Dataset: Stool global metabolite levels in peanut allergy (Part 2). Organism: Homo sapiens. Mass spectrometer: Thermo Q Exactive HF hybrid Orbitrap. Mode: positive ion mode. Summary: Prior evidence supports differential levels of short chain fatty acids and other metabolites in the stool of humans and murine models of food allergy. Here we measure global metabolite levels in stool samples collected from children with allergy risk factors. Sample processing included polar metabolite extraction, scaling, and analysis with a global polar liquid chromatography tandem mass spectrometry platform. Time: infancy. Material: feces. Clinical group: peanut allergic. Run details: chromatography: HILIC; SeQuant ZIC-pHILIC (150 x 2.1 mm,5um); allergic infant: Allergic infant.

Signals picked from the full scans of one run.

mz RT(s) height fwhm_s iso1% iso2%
103.1235 427 1.4e5 25 - -
296.0690 427 1.3e5 11 - -
332.1713 427 1.2e5 15 - -
352.1222 428 5.8e5 24 - -
137.0741 428 3.7e5 8 - -
165.5792 428 2.1e5 18 - -
251.1307 428 1.9e5 23 - -
166.5963 428 1.9e5 18 - -
312.1535 428 1.8e5 16 - -
146.9808 428 1.6e5 17 - -
200.0537 428 1.5e5 25 - -
150.0766 428 1.5e5 11 - -
160.0608 428 1.4e5 19 - -
164.0377 428 1.2e5 12 - -
189.0734 428 1.1e5 19 - -
197.0635 428 1.0e5 19 - -
121.0289 430 4.9e5 10 - -
261.1255 430 2.9e5 21 - -
307.1486 430 2.8e5 29 27 -
88.0763 430 1.2e5 18 - -
200.0921 430 1.0e5 14 - -
215.1390 431 5.9e5 32 - -
154.0728 431 5.6e5 14 - -
232.1188 431 3.6e5 9 17 -
253.1283 431 3.3e5 71 - -
205.1178 431 3.2e5 25 - -
213.0991 431 2.7e5 43 - -
234.0782 431 2.3e5 43 - -
151.0970 431 1.7e5 6 - -
164.0383 431 1.5e5 12 - -
273.0858 431 1.4e5 14 - -
103.1236 431 1.4e5 32 - -
81.0342 431 1.3e5 21 - -
332.1145 431 1.2e5 10 - -
273.0829 431 1.2e5 12 - -
189.0950 431 1.1e5 30 - -
130.0502 431 1.0e5 7 - -
384.2352 433 3.7e5 39 - -
159.1133 433 1.5e5 20 - -
223.0785 433 1.2e5 19 - -
137.0753 434 5.4e5 10 - -
259.1026 434 4.3e5 14 13 -
259.1049 434 4.1e5 22 14 -
175.1082 434 3.6e5 14 - -
204.0438 434 3.0e5 17 - -
298.1683 434 2.0e5 13 - -
332.2050 434 1.9e5 29 - -
184.1189 434 1.7e5 6 - -
164.0920 434 1.4e5 13 - -
111.0445 434 1.3e5 13 - -
154.1081 434 1.3e5 12 - -
113.0542 434 1.3e5 8 - -
202.2283 434 1.1e5 10 - -
371.1800 434 1.1e5 12 - -
105.0430 434 1.0e5 16 - -
263.0987 436 2.0e5 10 - -
146.0817 436 1.9e5 29 - -
332.6485 436 1.7e5 19 41 -
154.1077 436 1.7e5 20 - -
185.1115 436 1.5e5 6 - -
168.0410 436 1.5e5 13 - -
137.0287 436 1.1e5 9 - -
190.1079 436 1.1e5 61 - -
364.1352 436 1.1e5 10 - -
255.1352 436 1.1e5 23 - -
121.0290 437 6.0e5 12 - -
144.9825 437 4.4e5 49 - -
170.0815 437 4.4e5 19 - -
139.0182 437 3.7e5 55 - -
118.0867 437 3.6e5 25 - -
137.0746 437 3.5e5 9 - -
204.0448 437 2.8e5 20 - -
298.1652 437 2.0e5 9 - -
142.0868 437 1.8e5 20 - -
114.0919 439 7.3e5 27 - -
83.0498 439 3.5e5 16 - -
137.0165 439 3.0e5 15 - -
151.0971 439 2.5e5 12 - -
157.0613 439 2.3e5 22 - -
263.1013 439 2.2e5 12 - -
245.1146 439 2.1e5 23 - -
152.0572 439 1.1e5 13 - -
250.0811 439 1.1e5 17 - -
189.0201 439 1.1e5 7 - -
240.1417 440 4.7e5 15 28 -
229.1004 440 3.4e5 18 11 -
173.0789 440 1.5e5 13 - -
209.0899 440 1.0e5 24 - -
128.0709 442 3.0e5 27 - -
307.1513 442 2.7e5 33 - -
111.0448 442 1.6e5 9 - -
214.0696 442 1.3e5 13 - -
164.0928 442 1.3e5 22 - -
133.0864 442 1.2e5 10 - -
255.1325 442 1.2e5 17 - -
171.0768 442 1.2e5 10 - -
189.0189 442 1.1e5 15 - -
268.1392 443 6.1e5 14 11 -
215.1398 443 4.4e5 22 - -
240.1439 443 3.8e5 23 34 -
173.0927 443 2.9e5 12 - -
245.1121 443 2.0e5 23 - -
102.0918 443 1.7e5 14 - -
178.0856 443 1.5e5 11 - -
152.1286 443 1.5e5 26 - -
154.0729 443 1.4e5 4 - -
178.0715 443 1.3e5 13 - -
201.0880 443 1.1e5 14 - -
268.1414 445 6.0e5 14 11 -
153.0411 445 4.9e5 14 - -
137.0271 445 2.2e5 12 - -
171.1493 445 1.6e5 29 - -
282.1182 445 1.5e5 20 - -
298.1304 445 1.3e5 13 - -
103.1238 445 1.1e5 11 - -
221.0917 446 6.1e5 24 20 -
102.0554 446 2.3e5 10 - -
288.1066 446 2.1e5 17 - -
188.1289 446 1.5e5 10 - -
164.0745 446 1.3e5 7 - -
178.0870 446 1.3e5 18 - -
140.0710 446 1.2e5 16 - -
282.1209 446 1.1e5 16 - -
248.1139 447 5.0e5 18 - -
300.3390 447 2.7e5 10 - -
102.0921 448 1.7e5 8 - -
207.1050 448 1.5e5 27 - -
288.1037 448 1.4e5 19 - -
203.0822 448 1.1e5 9 - -
221.0929 450 7.3e5 14 17 -
248.1117 450 6.2e5 15 - -
337.1982 450 6.1e5 11 19 -
171.1131 450 4.8e5 13 - -
266.1221 450 3.4e5 22 - -
246.1435 450 2.9e5 36 - -
266.1246 450 2.8e5 18 - -
236.0961 450 2.6e5 10 - -
186.0768 450 2.2e5 15 - -
290.1219 450 2.0e5 28 - -
343.1880 450 1.3e5 11 - -
303.1730 450 1.1e5 7 - -
163.0790 450 1.1e5 10 - -
244.1282 451 7.0e5 17 - -
203.1026 451 4.3e5 19 - -
138.1159 451 2.8e5 7 - -
335.1287 451 2.2e5 12 - -
236.0939 451 2.1e5 17 - -
290.1249 451 1.9e5 30 - -
100.0764 451 1.5e5 12 - -
246.1779 451 1.2e5 14 - -
253.0682 451 1.0e5 7 - -
347.1229 451 1.0e5 10 - -
86.1114 453 3.1e5 20 - -
360.2108 453 1.7e5 13 - -
132.0715 453 1.6e5 18 - -
263.1952 453 1.4e5 7 - -
217.1547 453 1.2e5 26 - -
360.2144 453 1.2e5 14 - -
168.0772 453 1.2e5 11 - -
188.1107 453 1.1e5 9 - -
92.1108 454 5.6e5 9 - -
131.7422 454 4.9e5 10 - -
337.1951 454 4.5e5 16 26 -
118.0504 454 2.1e5 14 - -
140.0710 454 2.0e5 11 - -
384.2386 454 1.8e5 14 - -
167.0901 454 1.6e5 12 - -
281.0978 454 1.4e5 11 - -
358.1952 455 4.7e5 13 - -
169.0974 455 4.4e5 10 - -
335.1255 455 3.9e5 11 - -
306.1380 455 3.6e5 13 12 -
132.0470 455 3.5e5 13 - -
340.1770 455 3.0e5 20 - -
340.1737 455 2.8e5 22 - -
239.1360 455 2.5e5 20 - -
132.1350 455 1.8e5 9 - -
132.0814 455 1.7e5 19 - -
135.1098 455 1.6e5 7 - -
132.0682 455 1.5e5 11 - -
110.0716 455 1.4e5 18 - -
341.1787 455 1.2e5 16 - -
306.1286 455 1.1e5 18 - -
131.9925 455 1.1e5 7 - -
186.0879 457 7.0e5 11 - -
241.0783 457 5.3e5 15 - -
138.1160 457 4.7e5 9 - -
186.0872 457 3.9e5 20 - -
306.1356 457 3.4e5 11 13 -
220.1002 457 3.4e5 13 - -
425.2107 457 2.9e5 12 - -
279.1351 457 1.3e5 17 - -
121.7851 457 1.2e5 49 - -
241.0802 458 6.9e5 10 - -
294.1725 458 4.2e5 9 - -
86.0826 458 3.5e5 24 - -
135.1017 458 3.5e5 69 - -
543.2731 458 1.3e5 13 - -
350.1937 460 6.2e5 15 - -
184.0583 460 5.8e5 12 - -
324.1303 460 5.5e5 15 28 -
203.1033 460 5.5e5 21 - -
227.1016 460 4.7e5 18 11 -
227.1036 460 4.1e5 20 12 -
276.1066 460 3.7e5 17 - -
316.0989 460 3.7e5 17 - -
358.1993 460 3.6e5 12 - -
346.1091 460 3.3e5 14 - -
131.7710 460 3.2e5 11 - -
316.1017 460 3.0e5 12 - -
132.4347 460 2.7e5 34 - -
425.2155 460 2.4e5 14 - -
455.2269 460 2.0e5 16 24 -
274.0908 460 1.6e5 9 - -
174.0766 460 1.5e5 22 - -
455.2209 461 3.3e5 13 14 -
276.1090 461 2.3e5 21 - -
74.0608 461 2.0e5 6 - -
274.0931 461 1.9e5 11 - -
126.0553 461 1.7e5 15 - -
225.0840 461 1.5e5 11 - -
354.2827 461 1.4e5 16 - -
330.1901 461 1.3e5 19 - -
128.0713 461 1.2e5 13 - -
267.1324 461 1.1e5 15 - -
141.0959 463 6.5e5 8 - -
259.0940 463 3.3e5 9 - -
133.1327 463 2.5e5 21 - -
147.0767 463 2.3e5 8 - -
132.0833 463 2.3e5 25 - -
160.0971 464 7.6e5 13 - -
324.1275 464 6.3e5 16 24 -
141.0350 464 5.7e5 7 - -
259.0912 464 4.6e5 11 - -
162.1136 464 3.5e5 13 - -
232.1281 464 3.2e5 15 - -
232.1303 464 3.1e5 14 - -
346.1126 464 2.4e5 16 - -
152.0709 464 2.1e5 25 - -
199.0832 464 2.0e5 8 - -
145.0498 464 1.8e5 32 - -
81.0536 464 1.4e5 8 - -
160.0976 466 6.7e5 10 - -
132.1175 466 5.5e5 39 - -
150.0778 466 4.7e5 9 - -
138.1160 466 2.7e5 8 - -
124.0589 466 2.4e5 8 - -
239.1340 466 2.4e5 25 29 -
292.1012 466 2.1e5 6 - -
184.4788 466 1.1e5 34 - -
171.1131 468 4.6e5 15 - -
274.1748 468 3.7e5 20 - -
290.0870 468 3.3e5 15 - -
162.0390 468 2.5e5 23 - -
81.0453 468 2.2e5 11 - -
152.1285 468 1.7e5 15 - -
204.1240 468 1.5e5 7 - -
168.0901 468 1.2e5 12 - -
488.2713 468 1.2e5 17 - -
373.1075 468 1.2e5 5 - -
170.1009 468 1.1e5 8 - -
95.0611 469 5.6e5 12 - -
248.1229 469 4.5e5 13 - -
274.1772 469 3.9e5 18 - -
113.0545 469 2.7e5 5 - -
186.0768 469 1.7e5 19 - -
140.6691 469 1.2e5 8 - -
86.0607 469 1.1e5 9 - -
132.0666 471 7.5e5 13 - -
280.1403 471 7.3e5 30 - -
83.0498 471 6.5e5 24 - -
116.0709 471 5.4e5 26 - -
150.0781 471 4.2e5 6 - -
226.0695 471 3.8e5 16 - -
253.1306 471 3.7e5 24 - -
208.1171 471 3.1e5 16 - -
198.1964 471 2.3e5 15 - -
268.1551 471 1.8e5 15 - -
105.0429 471 1.4e5 21 - -
405.2043 471 1.4e5 5 - -
267.0964 471 1.3e5 19 - -
230.1007 471 1.3e5 7 - -
291.0996 471 1.1e5 20 - -
116.0713 473 5.6e5 32 - -
248.1252 473 3.8e5 15 - -
226.0676 473 3.5e5 14 - -
300.3383 473 3.3e5 19 - -
335.1795 473 2.9e5 21 - -
351.1254 473 2.0e5 10 - -
354.1583 473 1.7e5 22 - -
300.3434 475 4.5e5 7 - -
114.0919 475 3.8e5 18 - -
335.1828 475 3.2e5 14 - -
184.0639 475 2.8e5 20 - -
360.1999 475 2.6e5 12 - -
256.1405 475 2.3e5 9 - -
113.0483 475 1.9e5 11 - -
354.1551 475 1.8e5 14 - -
351.1276 475 1.8e5 11 - -
111.0446 475 1.6e5 14 - -
245.0769 475 1.2e5 12 - -
169.0975 476 4.0e5 25 - -
154.0503 476 2.5e5 24 - -
162.1127 476 2.4e5 14 - -
205.0913 476 2.2e5 7 - -
224.0962 476 2.0e5 10 - -
113.0477 476 1.6e5 9 - -
175.0713 476 1.5e5 10 - -
293.6813 476 1.5e5 14 - -
321.1837 476 1.4e5 10 - -
367.0894 476 1.3e5 12 - -
102.0557 478 5.4e5 12 - -
86.1115 478 3.8e5 19 - -
261.0932 478 3.5e5 26 - -
132.0477 478 3.3e5 42 - -
208.1189 478 2.7e5 23 - -
188.0607 478 2.6e5 17 - -
209.0407 478 2.4e5 12 - -
297.1723 478 1.8e5 21 - -
135.1098 478 1.7e5 27 - -
370.2061 478 1.5e5 12 - -
280.1377 480 6.7e5 32 21 -
217.0676 480 6.1e5 13 - -
173.1290 480 5.1e5 22 - -
138.1161 480 4.7e5 17 - -
256.1378 480 3.1e5 19 - -
184.0645 480 3.0e5 12 - -
158.0928 480 2.7e5 9 - -
132.1204 480 2.4e5 22 - -
236.1849 480 2.1e5 25 - -
300.1290 480 1.3e5 9 - -
189.0400 480 1.2e5 11 - -
175.1085 482 5.1e5 15 - -
131.7424 482 4.9e5 12 - -
261.0957 482 3.7e5 25 - -
171.1132 482 3.6e5 24 - -
119.0837 482 2.8e5 15 - -
209.0389 482 1.6e5 27 - -
118.0997 482 1.4e5 17 - -
257.1477 482 1.4e5 9 - -
118.0731 482 1.4e5 12 - -
139.0896 482 1.3e5 17 - -
326.1825 483 5.9e5 14 26 -
249.1221 483 5.2e5 23 - -
260.1391 483 3.7e5 9 - -
172.0606 483 3.6e5 19 - -
132.1571 483 3.4e5 35 - -
235.1664 483 3.1e5 10 - -
266.1036 483 2.8e5 12 - -
240.2060 483 2.5e5 19 - -
213.0974 483 1.9e5 24 - -
332.1794 483 1.8e5 8 - -
102.0637 483 1.7e5 16 - -
117.7825 483 1.5e5 12 - -
367.0938 483 1.3e5 11 - -
131.8937 483 1.1e5 13 - -
300.3410 485 7.4e5 41 - -
130.0868 485 6.7e5 27 - -
161.1288 485 4.5e5 5 - -
163.0605 485 3.7e5 17 - -
266.1013 485 3.5e5 15 - -
235.1641 485 3.2e5 10 - -
272.1367 485 2.5e5 17 - -
152.0571 485 2.4e5 7 - -
167.0910 485 2.2e5 18 - -
262.1294 485 2.1e5 10 - -
416.2118 485 1.9e5 14 - -
149.0812 485 1.7e5 8 - -
85.0290 485 1.6e5 8 - -
183.1056 485 1.5e5 29 - -
113.0601 485 1.5e5 10 - -
354.2867 485 1.5e5 13 - -
159.0770 485 1.4e5 22 - -
336.1745 487 6.0e5 14 - -
154.0974 487 5.2e5 9 - -
249.1245 487 5.1e5 21 21 -
189.0739 487 5.0e5 13 - -
349.1700 487 3.6e5 10 - -
349.1738 487 2.8e5 14 - -
131.7437 487 2.5e5 27 - -
240.2083 487 2.1e5 42 - -
132.1613 487 1.5e5 10 - -
175.0869 487 1.3e5 20 - -
118.1329 487 1.3e5 15 - -
249.1068 487 1.2e5 12 - -
217.0691 488 5.3e5 24 - -
192.0873 488 5.1e5 14 - -
336.1778 488 4.7e5 14 - -
272.1336 488 4.4e5 14 - -
163.0606 488 3.9e5 10 - -
158.0930 488 2.6e5 7 - -
260.1412 488 2.6e5 10 - -
206.0849 488 2.1e5 18 - -
271.0884 488 1.8e5 8 - -
289.1378 488 1.6e5 17 - -
118.1102 490 7.8e5 10 - -
227.0648 490 7.7e5 13 - -
118.0641 490 6.9e5 19 - -
88.0912 490 3.8e5 13 - -
167.0920 490 3.4e5 15 - -
